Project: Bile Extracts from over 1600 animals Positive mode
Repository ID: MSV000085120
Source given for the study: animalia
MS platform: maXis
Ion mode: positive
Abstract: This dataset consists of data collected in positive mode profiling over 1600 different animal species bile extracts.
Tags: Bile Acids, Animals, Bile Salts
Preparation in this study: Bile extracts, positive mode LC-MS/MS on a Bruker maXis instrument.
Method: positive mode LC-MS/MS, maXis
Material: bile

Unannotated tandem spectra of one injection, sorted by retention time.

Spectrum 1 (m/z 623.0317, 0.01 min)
- m/z: 623.032; rel: 100
- m/z: 540.007; rel: 92
- m/z: 477.989; rel: 35
- m/z: 558.017; rel: 31
- m/z: 393.969; rel: 24
- m/z: 455.985; rel: 20
- m/z: 475.995; rel: 20
- m/z: 413.978; rel: 15
- m/z: 415.975; rel: 14
- m/z: 331.955; rel: 14
- m/z: 541.009; rel: 12
- m/z: 351.957; rel: 9
- m/z: 457.987; rel: 7
- m/z: 289.941; rel: 7

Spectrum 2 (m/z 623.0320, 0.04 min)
- m/z: 540.006; rel: 100
- m/z: 623.031; rel: 95
- m/z: 477.988; rel: 38
- m/z: 558.017; rel: 34
- m/z: 475.994; rel: 23
- m/z: 393.973; rel: 22
- m/z: 455.989; rel: 18
- m/z: 331.953; rel: 14
- m/z: 415.970; rel: 13
- m/z: 541.005; rel: 13
- m/z: 413.972; rel: 13
- m/z: 351.959; rel: 8
- m/z: 289.946; rel: 6
- m/z: 291.936; rel: 6

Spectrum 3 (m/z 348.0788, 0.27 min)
- m/z: 221.019; rel: 100
- m/z: 280.091; rel: 25
- m/z: 104.107; rel: 18
- m/z: 214.005; rel: 11
- m/z: 222.018; rel: 7
- m/z: 198.977; rel: 7
- m/z: 199.994; rel: 7
- m/z: 140.073; rel: 3
- m/z: 191.062; rel: 3
- m/z: 162.054; rel: 2
- m/z: 233.047; rel: 2
- m/z: 281.091; rel: 2
- m/z: 96.920; rel: 2
- m/z: 146.978; rel: 2

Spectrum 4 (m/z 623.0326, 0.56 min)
- m/z: 540.005; rel: 100
- m/z: 623.033; rel: 98
- m/z: 477.989; rel: 41
- m/z: 558.015; rel: 34
- m/z: 393.971; rel: 28
- m/z: 475.995; rel: 27
- m/z: 455.988; rel: 22
- m/z: 413.976; rel: 19
- m/z: 415.972; rel: 17
- m/z: 541.009; rel: 17
- m/z: 331.955; rel: 13
- m/z: 351.957; rel: 8
- m/z: 289.943; rel: 6
- m/z: 125.994; rel: 6

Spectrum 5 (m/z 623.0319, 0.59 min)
- m/z: 540.007; rel: 100
- m/z: 623.031; rel: 83
- m/z: 477.990; rel: 41
- m/z: 558.016; rel: 33
- m/z: 475.994; rel: 22
- m/z: 393.971; rel: 21
- m/z: 455.986; rel: 18
- m/z: 415.973; rel: 17
- m/z: 413.978; rel: 15
- m/z: 541.008; rel: 12
- m/z: 331.952; rel: 12
- m/z: 351.960; rel: 8
- m/z: 289.943; rel: 8
- m/z: 353.954; rel: 5

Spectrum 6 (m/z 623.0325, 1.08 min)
- m/z: 540.007; rel: 100
- m/z: 623.032; rel: 92
- m/z: 477.990; rel: 40
- m/z: 558.016; rel: 34
- m/z: 455.989; rel: 25
- m/z: 475.995; rel: 23
- m/z: 393.970; rel: 22
- m/z: 413.976; rel: 15
- m/z: 415.972; rel: 14
- m/z: 541.013; rel: 13
- m/z: 331.955; rel: 13
- m/z: 351.960; rel: 10
- m/z: 289.944; rel: 8
- m/z: 353.953; rel: 8

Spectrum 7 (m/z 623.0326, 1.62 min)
- m/z: 540.006; rel: 100
- m/z: 623.030; rel: 85
- m/z: 477.989; rel: 42
- m/z: 558.018; rel: 30
- m/z: 475.994; rel: 23
- m/z: 393.969; rel: 21
- m/z: 455.987; rel: 18
- m/z: 413.975; rel: 16
- m/z: 331.955; rel: 12
- m/z: 415.973; rel: 12
- m/z: 541.010; rel: 11
- m/z: 351.960; rel: 8
- m/z: 289.944; rel: 7
- m/z: 457.978; rel: 7

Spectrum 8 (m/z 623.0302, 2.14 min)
- m/z: 540.005; rel: 100
- m/z: 623.032; rel: 97
- m/z: 477.989; rel: 40
- m/z: 558.017; rel: 33
- m/z: 475.995; rel: 22
- m/z: 393.967; rel: 22
- m/z: 455.986; rel: 15
- m/z: 413.977; rel: 15
- m/z: 415.974; rel: 14
- m/z: 331.951; rel: 14
- m/z: 541.007; rel: 13
- m/z: 351.960; rel: 10
- m/z: 289.942; rel: 6
- m/z: 290.928; rel: 6

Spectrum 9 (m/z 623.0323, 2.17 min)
- m/z: 540.006; rel: 100
- m/z: 623.032; rel: 90
- m/z: 477.987; rel: 45
- m/z: 558.018; rel: 31
- m/z: 475.994; rel: 26
- m/z: 393.971; rel: 23
- m/z: 455.985; rel: 19
- m/z: 413.976; rel: 17
- m/z: 331.954; rel: 14
- m/z: 541.010; rel: 13
- m/z: 415.973; rel: 13
- m/z: 351.958; rel: 10
- m/z: 289.942; rel: 7
- m/z: 395.972; rel: 6

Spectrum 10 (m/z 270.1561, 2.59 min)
- m/z: 270.160; rel: 100
- m/z: 268.141; rel: 11
- m/z: 229.133; rel: 7
- m/z: 255.121; rel: 4
- m/z: 226.096; rel: 4
- m/z: 255.145; rel: 4
- m/z: 253.116; rel: 3
- m/z: 222.130; rel: 3
- m/z: 228.124; rel: 3
- m/z: 268.106; rel: 3
- m/z: 116.997; rel: 3
- m/z: 157.012; rel: 3
- m/z: 137.071; rel: 3
- m/z: 268.183; rel: 3

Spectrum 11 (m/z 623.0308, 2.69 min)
- m/z: 540.005; rel: 100
- m/z: 623.032; rel: 90
- m/z: 477.987; rel: 35
- m/z: 558.015; rel: 34
- m/z: 393.970; rel: 24
- m/z: 475.994; rel: 23
- m/z: 455.988; rel: 20
- m/z: 415.976; rel: 15
- m/z: 413.973; rel: 15
- m/z: 331.954; rel: 12
- m/z: 541.012; rel: 10
- m/z: 351.956; rel: 8
- m/z: 289.943; rel: 7
- m/z: 457.981; rel: 7

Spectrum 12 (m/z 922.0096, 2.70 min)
- m/z: 922.012; rel: 100
- m/z: 301.070; rel: 55
- m/z: 302.074; rel: 13
- m/z: 789.996; rel: 5
- m/z: 303.075; rel: 4
- m/z: 453.953; rel: 4
- m/z: 677.973; rel: 3
- m/z: 279.088; rel: 3
- m/z: 705.166; rel: 2
- m/z: 226.026; rel: 2
- m/z: 919.428; rel: 2
- m/z: 147.079; rel: 2
- m/z: 622.042; rel: 2
- m/z: 672.443; rel: 2

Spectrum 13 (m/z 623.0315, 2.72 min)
- m/z: 540.008; rel: 100
- m/z: 623.032; rel: 86
- m/z: 477.992; rel: 39
- m/z: 558.019; rel: 37
- m/z: 393.968; rel: 28
- m/z: 475.993; rel: 25
- m/z: 455.987; rel: 20
- m/z: 413.975; rel: 15
- m/z: 415.971; rel: 15
- m/z: 541.008; rel: 12
- m/z: 331.952; rel: 11
- m/z: 351.961; rel: 10
- m/z: 457.985; rel: 8
- m/z: 289.942; rel: 8

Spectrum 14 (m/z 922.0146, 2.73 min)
- m/z: 922.014; rel: 100
- m/z: 301.072; rel: 17
- m/z: 302.072; rel: 3
- m/z: 791.004; rel: 3
- m/z: 789.984; rel: 2
- m/z: 622.043; rel: 2
- m/z: 301.009; rel: 2
- m/z: 303.062; rel: 2
- m/z: 677.974; rel: 2
- m/z: 832.175; rel: 2
- m/z: 274.028; rel: 2
- m/z: 563.833; rel: 1
- m/z: 421.156; rel: 1
- m/z: 291.957; rel: 1

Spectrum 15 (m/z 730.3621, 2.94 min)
- m/z: 274.140; rel: 100
- m/z: 344.139; rel: 50
- m/z: 429.234; rel: 29
- m/z: 256.126; rel: 27
- m/z: 275.143; rel: 26
- m/z: 730.357; rel: 18
- m/z: 155.082; rel: 16
- m/z: 430.244; rel: 13
- m/z: 387.226; rel: 13
- m/z: 345.142; rel: 11
- m/z: 297.186; rel: 10
- m/z: 458.228; rel: 8
- m/z: 229.114; rel: 8
- m/z: 412.218; rel: 8

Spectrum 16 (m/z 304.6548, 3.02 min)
- m/z: 120.082; rel: 100
- m/z: 235.108; rel: 80
- m/z: 258.146; rel: 47
- m/z: 257.160; rel: 39
- m/z: 129.101; rel: 36
- m/z: 141.067; rel: 28
- m/z: 165.100; rel: 24
- m/z: 240.136; rel: 23
- m/z: 130.084; rel: 19
- m/z: 147.113; rel: 18
- m/z: 130.067; rel: 15
- m/z: 175.110; rel: 15
- m/z: 175.077; rel: 14
- m/z: 242.081; rel: 13

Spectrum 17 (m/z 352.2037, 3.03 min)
- m/z: 262.141; rel: 100
- m/z: 185.165; rel: 64
- m/z: 147.110; rel: 53
- m/z: 159.079; rel: 53
- m/z: 131.083; rel: 49
- m/z: 129.104; rel: 47
- m/z: 130.087; rel: 43
- m/z: 333.178; rel: 41
- m/z: 183.111; rel: 31
- m/z: 244.125; rel: 30
- m/z: 245.113; rel: 24
- m/z: 230.111; rel: 23
- m/z: 213.163; rel: 19
- m/z: 201.122; rel: 17

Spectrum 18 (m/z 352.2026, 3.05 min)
- m/z: 159.077; rel: 100
- m/z: 262.137; rel: 94
- m/z: 147.113; rel: 81
- m/z: 131.082; rel: 75
- m/z: 185.163; rel: 75
- m/z: 333.175; rel: 64
- m/z: 130.085; rel: 45
- m/z: 129.103; rel: 40
- m/z: 230.114; rel: 29
- m/z: 143.083; rel: 28
- m/z: 254.150; rel: 27
- m/z: 183.112; rel: 26
- m/z: 244.131; rel: 25
- m/z: 226.119; rel: 21

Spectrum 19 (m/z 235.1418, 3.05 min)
- m/z: 156.077; rel: 100
- m/z: 110.071; rel: 45
- m/z: 197.107; rel: 15
- m/z: 167.096; rel: 15
- m/z: 225.100; rel: 12
- m/z: 111.060; rel: 11
- m/z: 184.105; rel: 8
- m/z: 207.088; rel: 8
- m/z: 96.085; rel: 6
- m/z: 120.076; rel: 6
- m/z: 208.083; rel: 5
- m/z: 119.089; rel: 5
- m/z: 181.107; rel: 5
- m/z: 201.128; rel: 5

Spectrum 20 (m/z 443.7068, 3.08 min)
- m/z: 244.167; rel: 100
- m/z: 185.057; rel: 73
- m/z: 213.089; rel: 65
- m/z: 231.059; rel: 59
- m/z: 203.065; rel: 35
- m/z: 147.111; rel: 23
- m/z: 300.113; rel: 19
- m/z: 326.163; rel: 18
- m/z: 226.153; rel: 18
- m/z: 130.081; rel: 15
- m/z: 245.161; rel: 13
- m/z: 159.113; rel: 13
- m/z: 199.141; rel: 13
- m/z: 227.172; rel: 13

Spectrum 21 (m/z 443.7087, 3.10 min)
- m/z: 244.163; rel: 100
- m/z: 185.053; rel: 67
- m/z: 213.085; rel: 57
- m/z: 203.065; rel: 56
- m/z: 231.061; rel: 54
- m/z: 300.114; rel: 40
- m/z: 147.114; rel: 27
- m/z: 129.102; rel: 21
- m/z: 186.058; rel: 16
- m/z: 130.085; rel: 16
- m/z: 226.154; rel: 13
- m/z: 232.062; rel: 12
- m/z: 143.045; rel: 12
- m/z: 199.178; rel: 11

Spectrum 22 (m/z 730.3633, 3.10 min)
- m/z: 274.138; rel: 100
- m/z: 344.145; rel: 63
- m/z: 256.128; rel: 29
- m/z: 275.145; rel: 20
- m/z: 730.363; rel: 19
- m/z: 155.084; rel: 18
- m/z: 429.226; rel: 16
- m/z: 229.117; rel: 14
- m/z: 316.144; rel: 11
- m/z: 430.230; rel: 11
- m/z: 457.232; rel: 10
- m/z: 344.088; rel: 10
- m/z: 231.067; rel: 9
- m/z: 297.179; rel: 9

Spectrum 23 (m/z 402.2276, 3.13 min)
- m/z: 248.160; rel: 100
- m/z: 185.165; rel: 97
- m/z: 245.077; rel: 78
- m/z: 344.144; rel: 61
- m/z: 147.114; rel: 47
- m/z: 201.124; rel: 37
- m/z: 129.102; rel: 29
- m/z: 217.081; rel: 27
- m/z: 229.120; rel: 26
- m/z: 230.148; rel: 22
- m/z: 187.106; rel: 21
- m/z: 130.088; rel: 21
- m/z: 213.156; rel: 21
- m/z: 347.223; rel: 19

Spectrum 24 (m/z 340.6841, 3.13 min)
- m/z: 207.114; rel: 100
- m/z: 120.081; rel: 30
- m/z: 248.162; rel: 25
- m/z: 162.094; rel: 22
- m/z: 147.110; rel: 15
- m/z: 208.116; rel: 14
- m/z: 181.094; rel: 14
- m/z: 144.080; rel: 13
- m/z: 171.114; rel: 10
- m/z: 129.104; rel: 10
- m/z: 199.111; rel: 8
- m/z: 230.152; rel: 7
- m/z: 248.124; rel: 6
- m/z: 282.146; rel: 6

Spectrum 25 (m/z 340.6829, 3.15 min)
- m/z: 207.113; rel: 100
- m/z: 120.081; rel: 47
- m/z: 248.163; rel: 26
- m/z: 162.093; rel: 25
- m/z: 181.097; rel: 18
- m/z: 147.113; rel: 18
- m/z: 208.117; rel: 13
- m/z: 130.087; rel: 12
- m/z: 144.081; rel: 12
- m/z: 171.111; rel: 11
- m/z: 129.102; rel: 11
- m/z: 230.152; rel: 10
- m/z: 175.106; rel: 7
- m/z: 199.108; rel: 7

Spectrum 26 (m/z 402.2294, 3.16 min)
- m/z: 248.160; rel: 100
- m/z: 185.166; rel: 93
- m/z: 245.080; rel: 71
- m/z: 344.142; rel: 37
- m/z: 147.116; rel: 35
- m/z: 229.115; rel: 32
- m/z: 129.105; rel: 31
- m/z: 230.152; rel: 27
- m/z: 201.125; rel: 25
- m/z: 187.106; rel: 22
- m/z: 213.164; rel: 21
- m/z: 316.152; rel: 20
- m/z: 217.080; rel: 20
- m/z: 249.165; rel: 17

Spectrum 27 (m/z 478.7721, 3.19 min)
- m/z: 217.119; rel: 100
- m/z: 226.120; rel: 38
- m/z: 129.103; rel: 21
- m/z: 325.186; rel: 19
- m/z: 218.120; rel: 13
- m/z: 183.147; rel: 9
- m/z: 198.123; rel: 8
- m/z: 227.122; rel: 7
- m/z: 199.110; rel: 6
- m/z: 257.118; rel: 6
- m/z: 453.281; rel: 6
- m/z: 394.205; rel: 5
- m/z: 228.132; rel: 5
- m/z: 226.065; rel: 5

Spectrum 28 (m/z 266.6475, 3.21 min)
- m/z: 159.092; rel: 100
- m/z: 204.135; rel: 61
- m/z: 130.066; rel: 55
- m/z: 132.082; rel: 33
- m/z: 170.060; rel: 33
- m/z: 129.105; rel: 31
- m/z: 147.114; rel: 27
- m/z: 187.087; rel: 23
- m/z: 130.088; rel: 19
- m/z: 230.133; rel: 18
- m/z: 115.084; rel: 16
- m/z: 141.103; rel: 14
- m/z: 160.091; rel: 14
- m/z: 158.089; rel: 11

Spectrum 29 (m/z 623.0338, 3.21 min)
- m/z: 540.006; rel: 100
- m/z: 623.032; rel: 95
- m/z: 477.989; rel: 41
- m/z: 558.018; rel: 33
- m/z: 393.970; rel: 22
- m/z: 475.994; rel: 21
- m/z: 455.987; rel: 21
- m/z: 415.973; rel: 18
- m/z: 413.975; rel: 14
- m/z: 541.008; rel: 12
- m/z: 331.953; rel: 11
- m/z: 351.958; rel: 9
- m/z: 289.941; rel: 7
- m/z: 457.982; rel: 7

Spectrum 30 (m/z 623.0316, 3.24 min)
- m/z: 540.005; rel: 100
- m/z: 623.032; rel: 93
- m/z: 477.989; rel: 41
- m/z: 558.020; rel: 33
- m/z: 393.970; rel: 28
- m/z: 475.996; rel: 21
- m/z: 455.988; rel: 19
- m/z: 415.972; rel: 14
- m/z: 331.953; rel: 14
- m/z: 413.973; rel: 14
- m/z: 541.006; rel: 12
- m/z: 351.961; rel: 10
- m/z: 291.938; rel: 8
- m/z: 478.987; rel: 7
